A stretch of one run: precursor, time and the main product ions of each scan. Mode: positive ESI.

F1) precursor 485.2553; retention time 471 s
127.1476 68
142.9363 113
177.1123 77
179.1103 84
189.1114 74
191.1767 68
195.1226 55
199.1388 61
215.1487 84
221.1389 77
239.2307 77
276.1587 61
310.3156 64
415.2519 77
415.3403 110
437.3753 61
467.3443 48
482.3619 290
483.3638 454
485.2512 999

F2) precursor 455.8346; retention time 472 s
115.1106 505
117.0898 268
173.1521 999
174.1566 153
175.1333 263
185.1324 232
214.1533 798
231.1949 625
233.1740 395
234.1757 129
243.1752 453
244.1736 187
272.1965 220
272.6992 120
289.2362 175
291.2136 263
301.2144 129
347.2775 249
349.2604 141
361.3288 913
369.2584 141
371.2436 158
378.3558 573
405.3150 125
407.3030 194
429.2816 122
452.8480 127
453.8511 185

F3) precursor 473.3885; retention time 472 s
107.0843 180
109.0653 98
109.1009 160
121.0944 90
132.9766 90
145.1032 113
161.1304 137
207.0207 94
212.1236 98
217.1433 101
227.1783 148
228.1874 90
233.1928 90
239.2372 203
245.1992 90
259.2135 90
260.0752 98
261.1376 133
287.2313 125
313.2704 293
314.2697 129
392.1366 94
440.3297 176
455.3698 999
456.3734 574
470.3004 94
470.8077 144
471.3575 152

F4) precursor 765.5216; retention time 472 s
135.1127 71
165.0875 78
173.1510 288
175.1334 68
231.1996 64
232.1886 81
251.1563 71
269.7176 85
270.2338 98
283.1404 71
299.2541 64
329.1839 78
383.2076 68
425.3183 71
445.2983 68
449.3226 166
482.3717 68
485.2550 78
485.3236 71
604.8688 85
675.4679 71
757.5773 78
758.5955 125
762.5198 75
763.0385 85
763.5375 135
764.0137 81
765.5128 999

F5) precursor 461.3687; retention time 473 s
115.1111 277
117.0906 74
173.1527 518
174.1574 106
185.1340 95
214.1546 379
231.1942 221
233.1757 102
243.1742 172
269.7182 110
272.1945 211
272.6978 64
289.2359 62
298.7372 63
299.2386 59
301.2144 72
330.2399 70
361.3300 129
362.3366 79
383.3113 228
452.8507 658
453.3510 374
453.8530 98
454.3569 58
455.3269 999
455.8298 330
456.3317 63
461.3640 92

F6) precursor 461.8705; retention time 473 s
115.1100 434
117.0892 147
173.1520 538
185.1324 160
214.1532 390
231.1941 224
233.1723 96
243.1745 293
269.7176 99
272.1964 244
272.6992 120
289.2392 93
291.2133 101
298.7397 92
299.2412 79
301.2167 125
301.7190 103
330.2389 103
371.2398 79
383.3113 488
444.3314 77
452.8473 816
453.3495 267
453.8526 136
455.3275 999
455.8304 519
456.3315 146
461.8636 117

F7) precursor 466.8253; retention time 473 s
115.1104 336
117.0925 80
173.1529 446
174.1557 144
185.1323 119
214.1548 375
215.1428 64
231.1960 200
232.1971 56
233.1779 103
243.1749 102
244.1658 78
272.1950 212
272.6993 153
289.2335 59
301.2235 209
330.7416 56
369.2604 63
384.3169 80
427.2971 71
455.3233 578
455.8265 577
456.3323 193
456.8334 98
463.8412 268
464.3398 431
464.8463 144
466.8192 999

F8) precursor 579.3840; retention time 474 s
103.0392 97
110.1059 59
129.0511 57
145.1247 52
225.0735 52
256.2355 59
265.1754 61
267.1605 59
267.2613 83
283.1686 52
311.2929 999
312.2970 328
313.3014 120
337.7153 68
367.1957 54
405.7968 59
479.2284 57
503.2064 54
528.3956 59
567.8911 113
568.3927 132
568.9017 102
569.3903 83
570.8714 57
576.4016 439
576.9014 586
577.4052 170
579.3786 598

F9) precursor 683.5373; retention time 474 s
117.0933 168
125.1312 76
133.0842 753
134.0901 89
155.1819 93
161.1156 72
177.1116 528
178.1137 68
221.1381 278
225.2526 138
265.1622 261
269.2802 157
270.2860 98
283.1771 174
309.1903 136
313.3083 244
314.3120 62
357.3328 507
358.3352 70
371.2280 91
415.2477 81
459.2787 337
460.2819 127
463.3963 87
639.5009 93
681.1339 70
681.4754 129
683.5293 999

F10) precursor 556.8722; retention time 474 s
133.0840 57
173.1682 34
177.1148 54
194.1015 34
243.1279 35
295.2298 34
311.2926 999
312.2981 243
313.2993 61
391.1944 48
463.2536 35
515.3685 50
516.3745 42
537.3679 35
542.3893 38
545.3567 36
545.8749 200
546.3761 220
546.8764 140
547.6062 36
548.3483 290
548.8491 105
549.3608 58
550.8351 39
553.9565 35
554.3892 629
554.8884 367
556.8660 623

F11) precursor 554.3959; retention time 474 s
95.0852 56
99.0337 39
125.0600 71
133.0866 66
153.1238 39
211.1373 39
227.1662 39
231.0180 51
249.2536 41
259.8412 44
269.2834 39
311.2935 999
312.2958 253
313.2917 51
407.2679 39
457.2801 42
471.3613 97
472.3705 46
545.8750 279
546.0905 42
546.3756 173
546.8791 65
547.9133 39
548.3549 202
548.8512 100
549.3621 46
552.4396 56
554.3885 629

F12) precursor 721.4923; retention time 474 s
105.0327 92
115.1100 84
117.0884 92
130.0468 88
144.0919 92
156.1101 96
173.1551 112
193.1830 96
225.0824 80
227.2172 80
269.7175 100
274.2028 92
283.2581 96
299.2402 92
321.1569 92
363.1154 84
397.2712 84
405.3316 96
423.3114 84
476.7855 84
521.3630 88
567.3493 84
627.4656 84
677.8000 100
688.4056 84
718.9026 84
719.5053 140
721.4844 999

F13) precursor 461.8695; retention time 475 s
115.1097 215
173.1517 805
174.1560 152
214.1560 426
231.1944 355
241.1968 120
243.1749 291
251.1884 95
269.7208 174
270.2167 113
272.1964 389
289.2306 130
291.2130 127
299.2400 98
301.2130 105
301.7185 179
330.2401 122
331.2323 100
359.7589 130
383.3047 274
444.3364 100
445.3705 115
452.8522 676
453.3528 551
453.8566 240
455.3271 999
455.8279 526
456.3248 166

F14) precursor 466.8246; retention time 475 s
115.1107 200
173.1540 174
175.1296 118
185.1361 89
214.1528 197
226.2131 115
231.1913 230
239.1490 95
243.1721 214
272.1979 148
272.6968 128
290.2360 135
360.2686 85
369.2652 102
387.2697 118
427.2994 99
445.3081 112
449.3882 145
455.3264 585
455.8273 233
456.3302 131
456.8272 131
463.8397 476
464.3387 276
464.4070 105
464.8409 207
466.8194 999

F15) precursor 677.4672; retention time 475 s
115.0951 40
131.0896 37
151.1131 39
156.9908 42
227.1243 42
236.1287 50
295.1855 40
300.8554 54
310.1788 37
322.1803 37
337.1046 60
349.2554 39
365.1351 139
366.1282 62
445.3192 37
451.3348 39
468.3578 37
545.2593 44
595.3763 40
598.4848 31
606.4785 39
617.4412 37
618.3358 40
674.4625 31
674.5019 37
675.1423 40
675.4908 52
677.4581 999

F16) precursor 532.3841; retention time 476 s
95.0852 74
108.0875 52
111.0436 46
121.0988 46
133.0871 141
178.1669 46
206.1405 52
238.1187 48
255.2277 52
311.2916 999
312.2974 302
450.4119 172
451.4150 77
455.3562 91
479.2720 46
515.3694 48
523.3986 50
523.8632 356
524.3677 180
524.8643 58
526.3394 132
526.8377 122
529.2760 538
529.3466 66
529.4042 95
530.2805 273
530.3460 77
530.4110 60

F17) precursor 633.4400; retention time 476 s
112.0848 63
133.0892 34
141.1137 32
143.1032 35
158.1237 35
161.0957 31
173.1499 37
175.1281 29
183.1397 34
195.1222 28
203.1627 40
204.1444 40
221.1210 37
221.1477 37
223.1419 31
230.1546 37
243.1550 64
287.1724 32
305.2057 31
344.2317 37
367.2148 41
409.2042 29
499.7915 44
555.4574 38
595.5024 31
630.7770 31
631.4763 136
633.4322 999

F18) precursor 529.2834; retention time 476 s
107.0832 34
133.0866 31
142.9381 66
151.0960 34
157.1190 70
160.9135 34
168.9972 32
185.1253 42
187.1495 31
188.1565 34
192.1895 35
234.1501 50
239.1434 34
259.1514 32
267.2710 31
284.1482 32
311.2959 123
313.2626 56
331.2215 32
337.6971 32
370.3302 35
387.2698 32
449.3279 53
450.4172 161
451.4159 63
467.3512 42
511.3606 31
529.2764 999

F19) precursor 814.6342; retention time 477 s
111.0824 31
133.0852 57
140.0916 37
153.0943 36
177.1102 59
284.2722 34
315.2591 37
339.3338 39
364.2946 33
383.3511 41
397.2317 39
414.4249 36
415.2469 39
427.3426 39
441.2605 36
451.3289 33
485.2885 39
518.2805 39
529.2755 65
539.3378 33
641.4727 59
643.7608 33
753.5842 34
759.0281 33
775.5272 34
797.5941 142
798.6021 122
814.6239 999

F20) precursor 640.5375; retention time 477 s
117.0859 48
125.0600 54
131.0668 56
133.0871 112
141.1136 222
166.0862 48
177.0540 48
177.1114 48
199.1278 46
199.2063 46
207.7937 46
214.1582 60
308.6890 48
313.3074 89
427.3461 58
457.3184 46
515.3861 73
544.5910 48
545.4942 50
546.9272 46
552.3668 48
559.4149 87
595.4707 79
596.4775 81
597.3669 46
599.7601 54
637.4384 96
640.5336 999

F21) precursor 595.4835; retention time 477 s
111.1159 92
133.0852 532
134.0884 76
141.1626 181
155.1774 90
161.1192 96
177.1106 522
221.1368 207
265.1638 124
269.2884 89
283.1703 102
307.1817 68
309.1846 78
313.3127 307
314.3120 116
353.2115 87
357.3351 192
358.3385 92
371.2254 271
427.3390 70
507.3022 78
507.4215 150
515.3931 190
542.2465 74
551.4514 262
552.4552 155
593.3960 81
595.4760 999

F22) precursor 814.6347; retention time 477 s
98.1001 333
111.1174 624
133.0861 999
155.1106 319
157.1253 319
161.1127 277
176.0211 319
177.1095 444
213.1643 374
215.1456 291
293.2076 291
339.3191 374
348.2863 277
371.2336 305
411.2094 333
450.3257 277
451.3262 416
463.2729 291
475.4406 319
508.2989 305
529.2794 458
547.3257 277
791.3588 277
797.6038 915
798.5983 416
799.6233 500
800.5936 374
812.5826 666

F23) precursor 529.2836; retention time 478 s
115.0725 59
122.0655 61
123.0427 54
142.9425 59
157.1212 54
166.1302 71
175.1315 66
177.1095 54
215.1624 61
241.2181 51
253.1849 64
259.1527 51
290.7188 108
295.1479 51
308.2245 69
311.2947 242
312.3008 81
313.2770 83
389.2880 76
405.3502 71
412.8074 56
425.3140 88
449.3689 51
450.4112 154
451.4202 69
452.4208 61
509.4324 215
529.2759 999

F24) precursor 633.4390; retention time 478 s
112.0841 75
121.0353 75
133.0820 79
143.1056 90
163.1506 90
175.1359 121
177.1095 75
233.1745 72
234.1744 83
244.1635 94
267.1832 98
325.7767 79
337.0992 64
347.1222 72
373.1514 75
451.2502 72
547.2341 87
555.4624 68
589.4024 102
590.3925 72
615.4561 68
630.4547 124
631.3851 53
631.4301 147
631.4770 298
633.4313 999

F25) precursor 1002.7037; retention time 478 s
111.1117 81
115.1078 71
122.1029 71
130.0604 77
133.0846 141
142.9372 81
269.1269 81
276.0462 71
305.1536 71
311.2927 999
312.2962 266
321.2174 71
406.3587 151
422.3774 185
423.3861 151
427.3394 424
428.9422 84
479.2892 71
499.3337 71
502.3423 360
503.3487 104
507.2955 310
529.2778 528
545.2391 71
859.3604 77
919.5941 161
985.6406 81
1002.6914 562

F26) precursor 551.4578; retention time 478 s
111.1151 52
125.1272 71
127.1459 62
131.0681 53
133.0849 626
134.0878 53
141.1621 67
155.1812 92
169.1942 68
177.1120 281
221.1366 217
225.2576 159
239.1429 122
265.1606 95
269.2811 54
283.1726 174
311.2979 52
313.3084 281
314.3100 76
327.1994 455
328.2010 129
357.3355 289
358.3386 50
419.3687 53
427.3389 208
463.3957 87
507.4232 295
551.4498 999

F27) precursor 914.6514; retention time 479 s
99.0428 27
133.0810 32
227.1991 37
311.2934 999
312.2980 299
313.3011 39
529.2830 28
897.6138 103
898.6242 111
910.6473 105
911.6512 78
912.6367 34
914.6398 890

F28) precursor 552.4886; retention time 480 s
111.1158 30
133.0841 81
141.1630 16
155.1838 24
177.1104 101
208.1176 15
227.1812 14
269.2794 22
283.1727 96
284.1799 19
309.1899 20
313.3102 63
314.3122 20
327.2008 47
331.3035 22
357.3372 22
358.3325 17
427.3389 82
428.3396 37
463.3962 15
471.3654 30
507.2880 37
507.4240 276
508.4225 69
509.9807 20
525.4372 19
549.3749 15
552.4822 999

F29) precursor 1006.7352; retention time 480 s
95.0856 21
103.0020 25
107.0853 35
109.1006 21
136.9840 21
158.1337 21
175.1394 23
311.2923 999
312.2964 222
313.3007 57
353.1936 21
405.3602 31
427.3378 68
428.3337 32
523.3120 27
529.2778 86
530.2794 27
875.5647 68
989.6849 41
990.6934 30
1002.6981 33
1003.7017 28
1004.5809 28
1006.7247 942

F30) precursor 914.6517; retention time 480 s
95.0871 35
111.0411 55
133.0820 32
149.1302 29
227.2052 80
239.1475 32
283.2692 33
311.2924 706
312.2949 119
313.2918 51
319.2144 30
321.9340 29
329.2487 30
340.3583 30
441.2127 39
483.3762 29
529.2799 36
530.2844 90
635.3218 32
703.4000 37
797.1636 30
897.6163 84
898.6180 72
910.6548 98
911.6635 71
912.0953 48
912.6443 29
914.6412 999

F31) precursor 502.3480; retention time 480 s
111.1179 36
124.1279 40
144.0752 31
149.0930 35
161.1304 33
177.1148 46
195.1203 81
196.1259 51
207.0177 31
209.0163 35
221.1367 60
223.1656 33
253.1925 39
275.0890 31
282.1542 37
299.2947 36
311.2944 80
312.2912 37
345.3501 31
365.1374 33
405.3556 999
406.3583 252
407.3606 111
408.3558 33
422.3805 85
423.3853 35
485.3759 31
499.3625 44

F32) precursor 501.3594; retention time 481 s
133.0820 27
166.9872 26
169.0824 26
173.1080 32
177.0922 26
177.1095 48
187.1179 40
195.1232 96
201.1641 30
225.1122 30
233.1836 24
242.1731 26
245.1742 26
274.1040 33
299.2954 33
311.2820 31
339.2881 27
379.2867 27
382.2778 32
400.2806 27
405.3553 400
406.3582 150
407.3600 57
423.3785 30
494.3216 33
498.3600 35
499.3582 45
501.3539 999

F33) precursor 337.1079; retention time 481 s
138.1359 45
191.0913 57
242.0525 59
335.1824 54
335.2205 33
337.1038 999

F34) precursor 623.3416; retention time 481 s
99.9598 313
116.0761 283
125.1334 298
133.0820 283
134.0862 328
135.0419 999
144.1134 447
161.0982 373
171.1335 358
177.0063 283
209.0776 358
214.1494 298
227.1932 298
243.1797 403
281.1908 328
289.2413 343
311.2955 313
321.2531 343
371.2259 313
378.1608 343
408.3559 298
525.4062 343
543.2399 447
591.2791 373
614.3326 298
619.4286 477
621.3549 417
621.4296 298

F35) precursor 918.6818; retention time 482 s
247.9330 27
311.2935 943
312.2980 187
319.9313 35
321.9296 35
339.9366 22
341.9353 25
433.9415 21
453.9393 70
545.9543 34
565.9609 82
675.9756 33
677.9781 85
789.9871 127
790.9907 31
901.6534 34
902.6495 29
903.6483 26
918.6729 999

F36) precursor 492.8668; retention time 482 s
115.1118 305
117.0905 127
159.1348 117
173.1522 647
174.1567 92
175.1320 111
214.1527 155
231.1961 166
233.1716 186
243.1756 255
269.7179 135
272.1987 166
289.2337 136
298.7408 94
299.2401 119
301.2164 83
311.2909 95
347.2781 98
481.8682 999
482.3698 547
482.8718 194
483.3720 130
484.3472 691
484.8479 356
485.3524 260
490.3845 177
490.8828 222
492.8600 974

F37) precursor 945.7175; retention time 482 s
115.1110 319
117.0884 115
159.1411 58
173.1533 999
174.1551 294
175.1321 101
231.1948 667
232.1981 115
233.1775 119
289.2359 367
290.2370 59
291.2133 59
307.2566 54
309.2220 58
311.2906 70
347.2774 135
349.2495 54
367.2616 54
405.3213 110
441.3453 94
465.3430 54
471.3645 231
472.3673 80
573.3055 474
574.3077 270
941.6240 56
943.1301 59
945.7064 142

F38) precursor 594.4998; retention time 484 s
112.1198 79
117.0893 107
121.1031 68
134.0907 71
177.1086 68
206.1347 62
221.1326 93
225.0495 62
231.9434 62
233.1824 76
265.1567 107
295.2980 62
314.2677 62
327.1963 274
328.2032 71
383.3487 124
425.3589 68
471.3641 395
472.3658 113
515.3885 226
516.3921 76
577.4666 931
578.4674 319
579.4717 127
591.3997 90
591.4384 96
592.4618 73
594.4951 999

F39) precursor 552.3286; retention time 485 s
93.0661 33
133.0819 29
163.1149 37
206.1461 29
221.1347 34
226.2112 29
239.1535 44
240.2247 31
259.1748 31
263.1685 36
268.2142 30
280.0008 34
298.0752 29
299.2228 29
300.3036 39
339.3268 51
453.9654 33
471.3636 999
471.8576 33
472.3669 390
473.3688 101
525.3832 31
528.4820 30
533.4379 230
534.4492 64
535.4468 41
537.9807 31
550.4658 177

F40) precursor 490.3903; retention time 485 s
115.1112 228
117.0901 99
173.1532 468
174.1567 50
175.1323 36
185.1339 51
214.1546 115
231.1946 180
233.1738 87
243.1760 140
269.7180 148
272.1965 106
289.2361 54
298.7388 106
299.2417 45
301.2169 55
327.7614 43
330.2385 38
347.2789 39
405.3208 42
481.8708 999
482.3722 490
482.8736 213
483.3757 57
484.3483 782
484.8499 309
485.3493 86
490.3846 324

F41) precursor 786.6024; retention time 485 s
133.0809 20
155.1279 21
177.1109 21
201.1274 21
203.1739 24
214.0272 24
297.2178 22
311.1739 20
311.2922 999
312.2965 224
349.2609 30
397.3254 24
411.2213 20
430.1328 21
459.3214 76
686.5538 28
688.5305 27
691.4948 36
754.0164 24
756.5155 35
769.5661 90
770.5676 60
783.4853 22
784.0720 23
786.5916 766

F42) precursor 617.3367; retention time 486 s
127.0779 41
142.9386 47
155.1105 43
164.1067 43
173.1445 43
174.1479 41
195.0631 49
210.1647 45
214.1435 45
227.1211 41
239.0854 104
241.1932 47
265.0970 45
275.1615 47
312.3041 41
347.2776 41
362.1876 45
385.2650 43
389.2714 41
405.3000 57
426.3271 41
497.3715 98
513.3700 76
537.3722 57
538.4639 100
539.4686 141
574.9252 47
617.3307 999

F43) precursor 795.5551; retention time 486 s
147.0832 91
147.1194 91
177.1147 87
181.0925 87
191.0197 83
209.1111 95
223.0111 83
227.2050 83
289.1736 100
291.1853 95
291.7114 95
377.2024 87
389.1694 87
513.3629 95
559.3694 95
623.3336 87
674.4834 87
746.9814 95
770.9932 87
773.0332 87
791.5484 821
791.8619 87
791.9738 91
792.0540 87
792.5559 999
793.4332 187
793.5580 452
795.5632 133

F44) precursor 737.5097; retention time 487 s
99.0792 146
115.0755 188
115.1116 295
117.0899 683
118.0947 143
141.1099 113
166.1250 128
173.1524 862
174.1527 104
175.1304 805
203.1711 125
204.1499 140
231.1950 224
233.1724 999
234.1755 119
262.1948 125
289.2351 134
291.2166 143
311.2924 492
337.1089 95
349.2564 188
483.3513 95
515.3865 167
516.3896 158
560.5032 125
600.4476 116
725.5357 143
734.5406 140

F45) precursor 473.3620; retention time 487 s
115.0769 108
115.1110 526
116.1135 124
117.0892 471
157.1210 73
173.1199 57
173.1517 999
174.1555 158
175.1318 802
176.1335 148
203.1641 144
204.1537 59
231.1970 156
232.1604 59
232.1927 65
233.1736 853
262.1988 110
289.2369 108
291.2170 388
292.2166 195
348.2675 79
349.2582 223
367.2655 93
407.3036 138
425.3080 130
465.3400 171
471.3596 130
473.3670 87

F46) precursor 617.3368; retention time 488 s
101.0600 28
121.1008 19
142.9356 41
151.0340 27
195.0607 21
204.1499 22
217.1535 18
239.0868 36
243.1170 20
265.1006 44
266.1052 19
288.1601 19
317.2351 24
394.7388 21
425.3302 24
449.3184 35
460.7853 21
476.3597 19
493.4122 28
497.3775 186
498.3850 74
513.3752 21
537.3741 46
538.3726 35
538.4662 189
539.4675 65
572.4145 20
617.3301 999

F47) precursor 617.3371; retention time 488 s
107.0070 20
142.9360 45
171.0632 14
195.0601 21
233.1719 15
239.0842 38
265.1045 40
269.7173 23
287.1351 34
309.2688 20
361.2625 18
419.7150 16
425.3307 15
449.3127 17
493.3449 16
493.4097 17
497.3820 59
498.3780 16
513.3760 25
515.3762 14
537.3731 31
537.4357 27
538.3740 19
538.4675 150
539.4680 60
563.9084 19
572.4081 18
617.3292 999

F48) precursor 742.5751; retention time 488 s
101.0944 88
115.1107 359
117.0905 272
159.1394 93
173.1527 863
174.1559 168
175.1309 261
185.1319 78
212.1770 138
214.1532 305
231.1948 506
233.1724 503
241.1983 150
243.1749 132
250.1988 80
269.7176 164
270.2201 133
272.1967 145
289.2363 256
291.2158 172
299.2411 71
311.2921 999
312.2967 139
347.2802 188
405.3212 205
647.4746 119
725.5358 148
742.5648 748

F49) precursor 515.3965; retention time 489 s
117.0914 604
123.0360 999
132.9787 511
155.1105 511
166.0865 488
175.0148 441
177.0932 999
197.0932 511
198.1329 511
231.1256 581
232.1245 465
239.2365 511
261.1448 650
262.1310 488
284.1513 441
297.2252 511
308.2033 441
326.2467 465
370.2495 441
377.1938 441
389.1576 465
460.3544 511
464.8444 441
477.3149 441
479.3658 418
512.3516 488
512.4011 720
513.3514 627

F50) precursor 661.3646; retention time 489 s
133.0820 14
142.9369 50
151.0337 12
173.1561 14
175.1295 19
229.1405 24
233.1760 20
239.0843 32
243.1145 12
243.1736 14
265.1006 17
283.1124 31
308.2504 12
330.2357 11
351.2551 11
361.2688 16
405.3010 12
467.3752 11
493.3521 11
507.3997 32
541.4045 153
542.4113 39
581.3957 11
582.4980 32
616.4485 11
659.3603 11
659.4677 75
661.3566 999

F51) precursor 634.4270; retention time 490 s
79.0161 43
112.0883 47
115.1078 41
125.0555 40
135.0871 40
141.0887 45
141.1140 41
147.0495 56
186.1193 41
187.1596 47
211.0130 41
212.1784 47
215.1485 40
295.6876 54
311.2889 103
327.1948 63
357.2893 47
367.2488 45
485.3188 41
498.6851 43
537.4338 382
538.4402 99
554.4603 999
555.4657 508
556.4684 117
559.4167 265
631.4340 70
632.8455 41

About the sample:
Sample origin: Homo sapiens
Acquired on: maXis
Preparation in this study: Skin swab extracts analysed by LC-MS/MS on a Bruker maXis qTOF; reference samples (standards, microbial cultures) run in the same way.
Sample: material: skin swab
Dataset: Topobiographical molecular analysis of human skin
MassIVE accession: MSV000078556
